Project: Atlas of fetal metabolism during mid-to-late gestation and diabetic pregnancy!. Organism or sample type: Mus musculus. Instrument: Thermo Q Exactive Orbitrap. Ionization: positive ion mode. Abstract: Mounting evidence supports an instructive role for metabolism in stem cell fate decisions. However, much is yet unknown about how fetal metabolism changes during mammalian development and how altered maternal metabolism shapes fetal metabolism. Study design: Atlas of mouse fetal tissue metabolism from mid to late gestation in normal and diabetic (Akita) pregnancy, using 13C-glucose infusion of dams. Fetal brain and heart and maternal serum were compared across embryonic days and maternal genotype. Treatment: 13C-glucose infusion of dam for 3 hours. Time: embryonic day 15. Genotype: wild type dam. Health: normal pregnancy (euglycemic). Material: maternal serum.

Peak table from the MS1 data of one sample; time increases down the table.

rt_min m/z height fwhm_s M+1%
13.84 466.9762 2.0e4 21 -
13.84 488.9583 1.5e4 17 -
13.84 386.8168 8.5e3 21 -
13.84 212.1111 7.6e3 133 -
13.84 118.0513 6.9e3 48 -
13.84 230.9895 6.6e3 24 -
13.84 118.1000 6.5e3 119 -
13.90 76.0398 3.9e4 203 -
13.90 114.0550 7.7e3 187 -
13.96 315.1572 2.7e4 158 -
13.96 195.0873 1.6e4 243 -
13.96 212.0093 1.4e4 35 -
13.96 385.0271 1.2e4 113 -
13.96 136.0424 1.1e4 146 -
13.96 481.0146 1.0e4 102 -
13.96 148.0600 9.0e3 177 -
13.96 117.1023 7.5e3 174 -
13.96 297.0399 7.0e3 69 -
13.96 244.1170 6.9e3 156 -
13.96 224.1276 6.9e3 136 -
13.96 262.1429 6.6e3 140 -
13.96 166.0971 6.3e3 17 -
13.96 673.2264 6.0e3 28 -
14.02 147.1003 9.8e3 49 -
14.02 89.0713 8.2e3 147 -
14.02 307.0501 7.9e3 49 -
14.02 235.1168 7.0e3 153 -
14.02 345.0476 6.2e3 17 -
14.08 147.0662 3.6e4 42 -
14.08 363.0452 2.6e4 125 -
14.08 147.1243 5.6e3 28 -
14.14 175.1422 3.5e4 56 -
14.14 162.0756 2.2e4 371 -
14.14 502.9963 8.5e3 86 -
14.14 134.0446 7.3e3 45 -
14.14 189.1130 6.5e3 94 -
14.14 113.0962 6.4e3 49 -
14.14 113.0710 6.1e3 147 -
14.14 247.0424 5.5e3 38 -
14.14 150.0758 5.5e3 66 -
